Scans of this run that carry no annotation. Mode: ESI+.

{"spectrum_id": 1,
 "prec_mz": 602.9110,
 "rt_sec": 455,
 "ms2": [[87.048,207],[103.043,594],[108.090,365],[115.078,289],[117.095,999],[131.072,395],[165.094,370],[175.136,699],[186.129,245],[233.180,237],[313.202,334],[317.157,266],[375.203,556],[389.249,291],[433.246,427],[549.328,237],[569.387,473],[576.384,963],[576.889,458],[599.407,446],[599.893,365],[601.359,222]]}

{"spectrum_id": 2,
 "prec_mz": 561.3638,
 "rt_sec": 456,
 "ms2": [[131.075,140],[151.080,24],[385.230,29],[389.257,28],[525.273,43],[525.354,361],[525.855,273],[526.355,95],[526.852,36],[558.023,70],[558.361,98],[558.691,36],[559.372,48],[561.364,999]]}

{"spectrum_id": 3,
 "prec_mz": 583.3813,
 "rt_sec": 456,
 "ms2": [[87.050,18],[117.095,24],[131.075,28],[175.138,34],[389.218,18],[447.258,24],[528.345,13],[545.367,15],[547.371,22],[547.869,19],[554.367,46],[554.872,36],[583.376,999]]}

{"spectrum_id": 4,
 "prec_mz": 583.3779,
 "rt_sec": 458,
 "ms2": [[117.096,31],[157.107,9],[175.139,22],[255.157,9],[273.138,9],[313.201,9],[331.163,11],[339.290,10],[389.222,16],[447.259,21],[505.298,19],[554.373,57],[554.875,20],[555.379,15],[558.365,11],[563.348,10],[583.377,999]]}

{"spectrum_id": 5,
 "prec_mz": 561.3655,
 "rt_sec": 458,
 "ms2": [[99.087,49],[131.074,118],[175.135,62],[525.354,411],[525.857,164],[526.353,150],[526.857,68],[558.020,103],[558.360,199],[558.695,164],[559.027,54],[559.369,86],[561.366,999]]}

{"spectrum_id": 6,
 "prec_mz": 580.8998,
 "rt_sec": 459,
 "ms2": [[81.035,170],[99.086,173],[117.095,536],[131.072,223],[175.101,154],[175.137,491],[186.128,122],[331.175,210],[389.215,196],[429.286,175],[447.263,277],[505.297,192],[547.363,148],[554.373,999],[554.879,431],[563.339,173],[577.387,210],[577.889,229],[578.389,157],[579.356,167]]}

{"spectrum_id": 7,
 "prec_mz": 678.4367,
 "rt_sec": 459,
 "ms2": [[117.095,48],[131.074,87],[291.224,28],[642.429,93],[642.927,57],[643.428,50],[643.949,25],[675.432,42],[676.415,52],[678.436,999]]}

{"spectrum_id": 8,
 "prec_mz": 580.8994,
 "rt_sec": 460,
 "ms2": [[87.047,188],[99.085,215],[115.080,318],[117.060,149],[117.097,323],[131.073,226],[175.137,507],[192.063,144],[233.175,174],[255.160,146],[371.213,142],[389.217,316],[389.252,244],[447.255,420],[487.334,162],[505.301,469],[554.376,999],[554.876,544],[555.381,254],[563.338,338],[577.389,436],[577.858,139]]}

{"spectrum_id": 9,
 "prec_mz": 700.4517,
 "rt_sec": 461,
 "ms2": [[103.041,14],[108.092,22],[117.093,49],[131.076,42],[133.085,15],[158.079,15],[175.137,38],[176.138,14],[233.178,13],[313.201,22],[565.317,17],[664.441,18],[664.940,20],[671.450,24],[671.940,14],[697.410,13],[700.451,999]]}

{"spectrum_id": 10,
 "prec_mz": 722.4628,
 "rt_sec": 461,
 "ms2": [[103.043,28],[117.093,62],[157.106,20],[157.128,21],[175.136,36],[186.130,49],[313.200,18],[319.142,21],[331.213,18],[377.180,16],[378.190,12],[435.224,22],[551.308,17],[603.415,22],[667.385,13],[686.441,22],[693.459,15],[693.967,20],[719.102,12],[719.444,17],[720.947,13],[722.464,999]]}

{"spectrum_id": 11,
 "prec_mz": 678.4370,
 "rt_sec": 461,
 "ms2": [[103.079,18],[117.093,49],[131.075,59],[175.137,62],[186.127,18],[215.149,16],[233.176,26],[291.218,16],[313.207,18],[405.213,18],[642.425,28],[642.930,27],[643.433,16],[649.430,25],[650.431,15],[675.407,16],[676.413,35],[678.435,999]]}

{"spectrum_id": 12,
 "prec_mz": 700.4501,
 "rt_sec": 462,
 "ms2": [[81.035,11],[87.049,11],[99.085,16],[117.095,66],[131.075,19],[157.109,19],[157.128,23],[175.137,48],[233.181,26],[275.115,12],[333.156,19],[371.245,11],[389.257,19],[391.195,18],[447.287,12],[507.275,10],[565.321,18],[664.435,12],[671.447,25],[671.944,10],[681.407,16],[700.449,999]]}

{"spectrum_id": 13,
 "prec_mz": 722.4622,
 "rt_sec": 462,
 "ms2": [[99.086,25],[103.044,18],[117.095,98],[131.077,20],[157.126,17],[175.137,55],[177.118,13],[186.127,18],[319.139,13],[331.210,17],[389.256,24],[435.213,13],[487.325,17],[493.267,19],[609.348,31],[667.382,23],[669.404,14],[686.428,26],[686.950,18],[693.463,18],[719.496,16],[722.463,999]]}

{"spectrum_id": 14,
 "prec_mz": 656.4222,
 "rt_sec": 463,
 "ms2": [[87.049,11],[97.070,12],[117.095,54],[131.075,15],[157.107,24],[157.126,21],[175.135,36],[186.130,19],[233.180,13],[291.218,12],[313.204,14],[361.190,13],[419.226,16],[429.291,13],[477.268,13],[620.411,15],[620.918,17],[621.419,17],[627.417,22],[627.928,11],[653.376,11],[656.423,999]]}

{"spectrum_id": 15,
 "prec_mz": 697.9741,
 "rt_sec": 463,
 "ms2": [[99.085,235],[103.043,434],[108.091,340],[117.096,394],[131.078,180],[157.124,270],[158.078,202],[175.136,999],[186.129,291],[233.178,416],[313.200,167],[333.159,276],[391.198,280],[447.302,173],[505.338,221],[623.364,224],[664.453,162],[671.453,205],[681.399,465],[682.408,162],[694.465,712],[694.961,440]]}

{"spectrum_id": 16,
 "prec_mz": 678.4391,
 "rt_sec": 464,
 "ms2": [[103.043,15],[108.090,12],[115.079,9],[117.095,41],[131.074,13],[157.107,10],[175.136,40],[186.127,14],[233.178,25],[289.130,9],[313.200,14],[331.213,9],[371.235,11],[389.251,17],[405.213,11],[463.256,14],[637.374,12],[642.423,16],[649.429,25],[649.944,12],[675.433,10],[678.438,999]]}

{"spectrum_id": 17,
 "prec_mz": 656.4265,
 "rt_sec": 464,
 "ms2": [[87.048,10],[108.091,13],[117.095,34],[147.069,16],[175.136,29],[186.128,15],[233.181,9],[303.146,10],[313.198,16],[361.181,11],[371.236,10],[389.256,11],[419.228,16],[429.284,9],[477.269,15],[535.309,15],[593.354,22],[620.400,12],[627.418,16],[627.920,9],[651.398,14],[656.424,999]]}

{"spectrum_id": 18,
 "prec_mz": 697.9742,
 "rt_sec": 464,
 "ms2": [[87.047,184],[103.044,323],[108.090,168],[117.095,694],[131.075,220],[133.089,190],[157.126,212],[175.137,381],[233.177,278],[371.248,202],[389.256,171],[447.295,205],[449.237,203],[507.273,165],[623.366,222],[671.447,181],[671.950,223],[681.410,292],[693.956,213],[694.456,999],[694.968,453],[695.462,172]]}

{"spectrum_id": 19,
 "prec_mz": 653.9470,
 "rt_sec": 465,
 "ms2": [[103.044,435],[115.080,436],[117.095,999],[147.071,203],[157.113,387],[175.136,659],[233.178,466],[313.202,265],[331.209,231],[361.182,226],[371.244,309],[419.227,310],[420.231,210],[477.273,361],[535.304,280],[593.350,335],[620.416,287],[627.423,400],[650.431,189],[651.104,188],[651.387,405],[652.407,198]]}

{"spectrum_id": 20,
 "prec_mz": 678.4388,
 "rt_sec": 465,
 "ms2": [[99.086,11],[103.044,13],[117.096,41],[131.074,14],[157.107,17],[175.136,17],[186.128,14],[191.096,12],[233.178,13],[255.159,12],[313.204,13],[331.205,14],[347.170,21],[371.244,10],[389.253,18],[405.210,20],[447.295,16],[521.294,14],[579.339,13],[637.384,15],[649.438,19],[678.437,999]]}

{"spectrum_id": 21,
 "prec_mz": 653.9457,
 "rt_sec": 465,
 "ms2": [[103.042,253],[108.089,241],[115.081,297],[117.095,999],[157.124,420],[175.136,578],[186.127,274],[233.179,222],[291.217,227],[313.202,221],[361.186,384],[371.243,217],[389.252,228],[419.229,305],[535.304,274],[593.349,364],[627.418,267],[627.925,214],[650.434,269],[650.926,215],[651.400,559],[652.389,267]]}

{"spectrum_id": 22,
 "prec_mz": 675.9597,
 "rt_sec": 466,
 "ms2": [[103.044,524],[115.080,196],[117.095,898],[157.110,240],[157.129,282],[175.138,542],[186.128,276],[233.179,450],[289.125,250],[347.170,282],[389.252,215],[405.212,473],[447.291,240],[463.251,446],[521.306,315],[579.343,276],[642.898,330],[649.428,267],[649.935,271],[671.954,238],[672.447,999],[672.945,433]]}

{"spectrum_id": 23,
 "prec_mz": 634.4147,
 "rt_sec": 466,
 "ms2": [[87.048,9],[103.042,23],[117.096,42],[131.075,15],[157.125,11],[175.136,38],[233.179,15],[331.210,13],[375.202,20],[389.250,24],[433.244,25],[434.254,11],[491.282,14],[492.288,10],[549.329,14],[598.402,12],[599.402,9],[605.408,28],[605.915,16],[606.406,17],[608.367,10],[634.411,999]]}

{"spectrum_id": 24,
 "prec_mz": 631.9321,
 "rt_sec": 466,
 "ms2": [[87.049,237],[99.084,230],[103.044,292],[108.089,226],[115.078,182],[117.095,999],[157.126,179],[161.089,211],[175.137,723],[233.179,515],[313.202,292],[317.161,209],[353.234,205],[433.242,230],[491.286,247],[505.340,218],[549.325,272],[605.414,526],[605.903,306],[607.366,196],[628.420,566],[629.440,196]]}

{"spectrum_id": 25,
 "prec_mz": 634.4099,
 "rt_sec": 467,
 "ms2": [[87.048,13],[103.042,14],[115.080,14],[117.096,25],[157.109,12],[157.126,13],[161.086,10],[175.136,24],[186.128,9],[233.176,9],[371.243,12],[375.205,11],[389.253,18],[433.248,13],[491.283,15],[549.315,8],[550.334,9],[605.408,20],[605.905,11],[607.367,12],[631.442,9],[634.411,999]]}

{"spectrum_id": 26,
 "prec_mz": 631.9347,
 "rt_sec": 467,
 "ms2": [[89.064,286],[99.083,230],[103.044,292],[117.096,999],[131.074,194],[157.107,245],[161.084,273],[175.136,560],[233.180,514],[313.201,307],[353.229,250],[375.201,674],[389.255,314],[433.247,431],[491.281,487],[549.325,576],[598.385,213],[605.403,559],[605.911,433],[607.365,363],[628.416,374],[630.380,470]]}

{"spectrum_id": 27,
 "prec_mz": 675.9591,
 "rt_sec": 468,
 "ms2": [[99.085,183],[108.090,131],[117.095,517],[131.074,181],[157.110,175],[175.135,448],[186.128,186],[255.159,122],[313.198,119],[389.251,180],[405.215,131],[447.293,156],[505.336,134],[521.301,225],[579.339,250],[580.334,122],[649.946,150],[672.449,999],[672.949,590]]}

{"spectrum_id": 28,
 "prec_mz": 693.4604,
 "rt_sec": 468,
 "ms2": [[117.097,101],[131.073,69],[151.090,30],[175.137,47],[186.129,44],[233.178,40],[389.253,52],[391.205,27],[435.252,28],[449.239,32],[551.349,27],[565.321,38],[623.365,31],[656.428,100],[656.919,43],[657.421,28],[667.427,31],[689.936,92],[690.439,82],[690.930,32],[691.460,153],[693.458,999]]}

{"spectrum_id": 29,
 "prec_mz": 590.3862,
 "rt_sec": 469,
 "ms2": [[117.096,45],[131.074,85],[175.137,38],[331.211,28],[447.294,40],[554.372,383],[554.876,355],[555.381,99],[587.408,25],[590.386,999]]}

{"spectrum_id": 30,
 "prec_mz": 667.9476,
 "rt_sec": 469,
 "ms2": [[103.043,355],[117.093,527],[131.076,384],[133.094,413],[175.136,655],[391.236,337],[565.356,531],[623.397,326],[634.412,999],[634.912,673],[635.428,362],[664.414,915],[664.923,721],[665.425,501],[666.368,285]]}

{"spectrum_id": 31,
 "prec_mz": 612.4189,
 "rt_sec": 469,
 "ms2": [[108.092,598],[117.095,999],[131.072,627],[175.133,662],[233.178,500],[331.175,534],[389.214,470],[447.255,441],[552.030,889],[563.345,441],[576.388,517],[583.409,703],[583.905,482]]}

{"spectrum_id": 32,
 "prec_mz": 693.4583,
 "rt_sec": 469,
 "ms2": [[115.079,48],[117.094,180],[131.075,162],[175.137,46],[282.285,55],[331.211,43],[403.230,42],[656.429,110],[656.948,74],[667.437,52],[689.928,111],[690.435,175],[690.940,49],[691.461,188],[693.460,999]]}

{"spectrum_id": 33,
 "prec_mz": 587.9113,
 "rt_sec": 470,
 "ms2": [[117.094,254],[131.071,178],[175.136,214],[389.253,149],[505.335,165],[554.372,999],[554.876,882],[555.384,222],[563.025,115],[569.308,114],[584.380,196],[584.885,125]]}

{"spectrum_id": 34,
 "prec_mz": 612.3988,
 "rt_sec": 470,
 "ms2": [[117.096,62],[131.075,25],[157.108,13],[175.136,49],[233.178,20],[331.197,18],[389.213,13],[389.252,23],[552.029,17],[576.877,18],[583.382,23],[583.893,27],[612.398,999]]}

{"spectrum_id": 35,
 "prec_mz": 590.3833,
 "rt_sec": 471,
 "ms2": [[117.095,42],[131.075,41],[189.123,45],[331.218,36],[519.316,41],[533.015,40],[533.348,43],[554.376,392],[554.877,226],[555.376,80],[587.420,35],[590.385,999]]}

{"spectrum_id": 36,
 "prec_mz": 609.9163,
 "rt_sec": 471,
 "ms2": [[87.049,333],[101.101,392],[108.090,359],[117.059,492],[117.096,999],[131.075,314],[157.125,318],[175.136,574],[389.211,307],[389.257,385],[447.257,414],[471.382,281],[505.299,385],[583.395,799],[583.896,888],[584.397,311],[603.402,296],[606.408,337],[606.724,496],[606.905,422],[607.064,477],[607.386,429]]}

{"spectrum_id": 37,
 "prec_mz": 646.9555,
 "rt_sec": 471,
 "ms2": [[103.041,187],[117.095,641],[175.138,235],[233.180,206],[361.203,164],[419.229,260],[535.313,241],[579.371,160],[593.351,216],[612.411,181],[643.453,158],[645.404,999]]}

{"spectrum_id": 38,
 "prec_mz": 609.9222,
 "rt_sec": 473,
 "ms2": [[108.090,297],[117.059,645],[117.096,872],[131.074,245],[175.136,348],[233.174,454],[255.157,254],[331.178,487],[331.214,345],[389.213,590],[447.296,354],[505.302,775],[563.343,530],[583.398,999],[583.894,605],[584.403,618],[606.417,790],[606.916,318],[607.383,381]]}

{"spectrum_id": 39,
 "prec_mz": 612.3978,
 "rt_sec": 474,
 "ms2": [[117.058,16],[117.096,26],[157.125,12],[175.134,14],[233.178,9],[255.158,9],[273.173,8],[313.206,12],[331.209,9],[371.206,8],[389.219,24],[389.253,13],[429.287,8],[447.260,13],[448.260,10],[505.298,14],[563.349,19],[576.894,9],[583.392,38],[583.900,33],[584.396,13],[612.398,999]]}

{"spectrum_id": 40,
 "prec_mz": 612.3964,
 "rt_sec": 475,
 "ms2": [[81.037,9],[115.079,12],[117.094,48],[157.105,17],[157.124,12],[175.137,13],[233.180,10],[389.213,28],[389.249,14],[447.261,31],[448.270,10],[505.306,11],[563.334,13],[583.392,54],[583.901,31],[584.374,8],[612.398,999]]}

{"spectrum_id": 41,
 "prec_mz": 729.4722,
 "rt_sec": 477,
 "ms2": [[87.049,18],[103.043,18],[117.093,43],[157.128,25],[158.081,19],[175.137,44],[186.126,19],[233.180,24],[291.222,13],[313.202,16],[331.211,17],[333.155,14],[371.245,13],[389.252,17],[391.196,20],[447.295,17],[449.236,18],[565.311,15],[623.355,27],[681.403,28],[700.472,24],[729.471,999]]}

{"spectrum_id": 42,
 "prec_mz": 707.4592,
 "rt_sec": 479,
 "ms2": [[87.050,21],[99.085,11],[101.099,11],[103.043,16],[117.095,48],[157.107,25],[157.126,17],[175.136,40],[186.123,15],[233.179,21],[313.200,19],[331.214,12],[347.171,17],[389.253,21],[405.213,20],[447.296,14],[463.254,16],[505.330,14],[521.288,15],[637.378,13],[695.425,13],[707.459,999]]}

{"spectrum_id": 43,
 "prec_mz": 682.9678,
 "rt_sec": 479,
 "ms2": [[87.049,376],[99.085,409],[103.044,370],[108.091,412],[117.094,999],[147.070,292],[157.107,385],[175.137,945],[186.128,707],[389.248,546],[419.225,320],[447.298,361],[477.265,494],[535.313,481],[593.348,411],[649.429,383],[651.389,420],[656.438,470],[656.938,383],[679.455,459],[679.969,318],[680.458,355]]}

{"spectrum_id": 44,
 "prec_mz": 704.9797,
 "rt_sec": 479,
 "ms2": [[87.045,207],[117.095,819],[131.074,324],[157.109,305],[165.088,197],[175.138,692],[186.127,335],[233.178,640],[331.215,210],[347.172,247],[371.244,206],[389.252,325],[405.214,225],[447.295,324],[505.335,196],[521.296,306],[579.330,399],[637.384,410],[678.961,196],[695.416,341],[701.472,999],[701.970,489]]}

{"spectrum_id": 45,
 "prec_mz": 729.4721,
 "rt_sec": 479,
 "ms2": [[87.048,21],[99.085,28],[101.102,17],[117.095,78],[157.123,15],[158.080,23],[175.137,40],[177.118,24],[186.128,21],[233.178,22],[313.202,39],[333.150,20],[371.243,22],[389.249,27],[391.193,26],[449.241,25],[507.278,33],[565.336,24],[681.404,15],[700.964,15],[727.444,15],[729.471,999]]}

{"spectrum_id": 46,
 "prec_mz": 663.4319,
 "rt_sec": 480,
 "ms2": [[87.049,13],[103.043,21],[108.090,11],[117.094,39],[157.106,14],[175.137,31],[233.181,24],[375.201,14],[389.250,19],[433.240,19],[447.296,21],[491.282,17],[505.337,10],[545.365,11],[549.334,16],[607.360,12],[608.375,10],[634.435,22],[634.928,15],[635.434,10],[661.444,17],[663.431,999]]}

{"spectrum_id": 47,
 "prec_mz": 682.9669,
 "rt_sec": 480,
 "ms2": [[99.085,299],[103.042,471],[117.094,999],[157.107,304],[172.092,273],[175.135,668],[186.126,806],[205.109,268],[331.215,292],[361.183,319],[389.249,444],[419.228,684],[447.298,261],[477.274,434],[505.345,243],[593.357,308],[651.392,516],[656.444,476],[656.955,292],[657.448,303],[679.461,640],[679.960,287]]}

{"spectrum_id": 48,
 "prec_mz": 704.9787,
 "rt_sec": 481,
 "ms2": [[87.049,161],[103.042,258],[108.091,115],[115.081,178],[117.094,440],[157.125,204],[175.138,181],[233.177,302],[313.197,136],[331.214,130],[389.251,207],[447.293,190],[463.252,158],[521.295,160],[637.375,281],[678.453,116],[695.419,155],[700.974,304],[701.383,134],[701.468,999],[701.975,659],[702.468,320]]}

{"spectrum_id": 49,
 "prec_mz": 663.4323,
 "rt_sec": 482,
 "ms2": [[87.050,9],[99.087,10],[103.043,30],[117.095,38],[157.107,17],[175.136,21],[233.176,15],[291.226,8],[313.203,13],[317.155,8],[331.216,13],[375.202,20],[389.256,20],[433.241,21],[447.291,18],[491.286,21],[549.324,26],[607.367,17],[634.430,21],[634.934,14],[661.456,11],[663.432,999]]}

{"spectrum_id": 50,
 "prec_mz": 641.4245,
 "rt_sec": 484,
 "ms2": [[87.050,54],[117.095,65],[131.074,20],[157.126,20],[175.137,53],[186.128,20],[389.225,22],[389.254,23],[447.290,28],[505.323,22],[581.384,40],[581.716,50],[586.390,21],[612.418,35],[612.921,23],[641.419,999]]}

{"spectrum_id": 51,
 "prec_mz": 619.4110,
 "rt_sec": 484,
 "ms2": [[117.095,71],[131.076,85],[389.259,52],[403.225,68],[540.017,51],[577.344,48],[583.393,365],[583.902,322],[584.399,95],[616.391,80],[617.043,43],[619.405,999]]}

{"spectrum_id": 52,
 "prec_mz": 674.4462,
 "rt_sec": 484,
 "ms2": [[89.065,298],[99.086,411],[115.080,423],[117.095,907],[131.075,419],[175.138,999],[186.128,323],[313.202,312],[361.188,533],[389.256,672],[477.273,470],[505.346,323],[535.310,481],[593.350,367],[637.426,518],[641.427,378],[651.391,309],[670.922,897],[671.426,922],[671.919,709],[672.421,338],[672.946,345]]}

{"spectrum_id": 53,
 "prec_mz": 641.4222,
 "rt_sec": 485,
 "ms2": [[87.048,11],[99.084,20],[115.080,13],[117.095,43],[131.079,18],[157.127,19],[175.136,21],[233.181,10],[255.164,17],[331.209,21],[389.219,22],[389.252,24],[447.258,14],[447.291,15],[505.300,16],[505.332,18],[563.336,15],[581.724,18],[612.417,42],[612.921,39],[621.387,17],[641.419,999]]}

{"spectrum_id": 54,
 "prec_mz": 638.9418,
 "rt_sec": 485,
 "ms2": [[108.090,412],[117.059,326],[117.095,806],[131.075,329],[157.111,282],[175.141,329],[233.178,796],[331.182,224],[389.249,224],[448.293,240],[505.295,266],[545.372,235],[563.347,277],[581.383,331],[612.416,999],[612.915,686],[621.388,287],[635.423,569],[635.744,428],[636.067,266],[636.402,227],[637.400,230]]}

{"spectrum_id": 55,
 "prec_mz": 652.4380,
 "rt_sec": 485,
 "ms2": [[103.043,273],[115.078,368],[117.096,999],[157.126,382],[175.134,377],[233.180,263],[375.204,301],[419.266,247],[433.248,275],[491.292,280],[549.330,256],[596.060,261],[607.368,434],[612.891,263],[648.909,297],[649.413,963],[649.899,244],[650.078,225],[650.420,415],[650.750,292]]}

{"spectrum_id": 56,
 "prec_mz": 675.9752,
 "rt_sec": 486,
 "ms2": [[99.085,183],[103.043,222],[115.081,158],[117.095,334],[131.073,456],[133.087,262],[137.108,152],[175.139,196],[347.209,244],[389.242,154],[405.250,183],[419.223,196],[535.308,183],[593.352,150],[615.407,192],[615.732,196],[641.420,412],[641.926,231],[642.421,147],[673.074,172],[673.411,323],[674.422,999]]}

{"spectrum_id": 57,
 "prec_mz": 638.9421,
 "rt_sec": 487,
 "ms2": [[87.051,368],[99.084,325],[117.057,368],[117.093,824],[157.108,318],[157.124,435],[175.139,433],[255.156,306],[313.202,283],[389.216,817],[389.253,566],[447.266,359],[505.302,318],[563.341,463],[612.411,999],[612.923,808],[621.383,410],[635.415,518],[635.749,382],[635.941,327],[636.076,465],[637.437,276]]}

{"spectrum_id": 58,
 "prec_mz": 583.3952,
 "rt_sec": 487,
 "ms2": [[115.084,41],[117.094,42],[131.074,38],[175.135,50],[331.213,40],[389.251,94],[390.256,32],[447.297,85],[505.338,51],[520.777,33],[563.377,41],[581.363,49],[583.394,999]]}

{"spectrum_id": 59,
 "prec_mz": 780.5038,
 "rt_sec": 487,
 "ms2": [[87.050,37],[99.086,16],[103.044,24],[115.077,18],[117.095,66],[133.092,22],[151.075,19],[157.109,25],[175.136,40],[186.128,41],[233.179,38],[244.169,23],[313.201,32],[319.138,18],[377.185,31],[389.252,34],[435.224,16],[447.295,22],[505.339,21],[725.430,21],[778.876,19],[780.505,999]]}

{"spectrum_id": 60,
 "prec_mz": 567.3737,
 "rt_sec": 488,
 "ms2": [[99.083,76],[103.044,57],[117.095,116],[313.201,75],[389.254,118],[437.234,86],[447.296,56],[553.323,104],[565.011,114],[565.373,85],[565.696,86],[567.371,999]]}

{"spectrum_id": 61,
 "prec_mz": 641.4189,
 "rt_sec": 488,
 "ms2": [[59.056,9],[117.058,15],[117.095,35],[157.127,13],[175.136,20],[233.178,13],[313.201,14],[331.178,15],[331.211,12],[389.225,21],[389.249,23],[447.261,29],[447.295,16],[505.295,18],[563.346,23],[603.411,10],[612.414,34],[612.926,26],[613.418,13],[621.392,21],[622.396,9],[641.419,999]]}

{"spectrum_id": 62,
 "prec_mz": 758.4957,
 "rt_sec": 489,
 "ms2": [[99.086,24],[103.042,17],[115.077,20],[117.094,78],[157.107,33],[157.125,29],[158.079,15],[175.136,74],[186.129,37],[233.179,32],[331.210,19],[389.255,31],[391.198,26],[447.297,28],[505.328,23],[507.275,20],[563.373,18],[565.320,16],[623.346,16],[681.408,21],[739.451,26],[758.492,999]]}

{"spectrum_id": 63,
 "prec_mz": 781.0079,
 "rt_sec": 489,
 "ms2": [[87.050,19],[99.084,25],[103.043,38],[117.095,84],[157.123,22],[175.134,68],[186.131,30],[215.149,18],[233.178,46],[313.201,25],[319.134,28],[377.180,24],[389.255,20],[447.292,25],[493.259,40],[505.336,19],[609.342,38],[667.394,21],[725.439,24],[779.207,21],[779.471,19],[781.008,999]]}

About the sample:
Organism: Mus musculus
Mass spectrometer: impact
Preparation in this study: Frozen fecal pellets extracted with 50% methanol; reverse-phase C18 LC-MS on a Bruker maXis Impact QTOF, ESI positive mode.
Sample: infection phase: post; latitude and longitude as deposited: 32.84 N, 117.26 W; material: feces; treatment: Trypanosoma cruzi infection (CL+Luc); extract: 50% methanol; time: day 17 post-infection; health: Chagas disease (infected); method: LC-MS C18 positive ESI, maXis Impact
Keywords: Chagas, fecal, Trypanosoma cruzi
MassIVE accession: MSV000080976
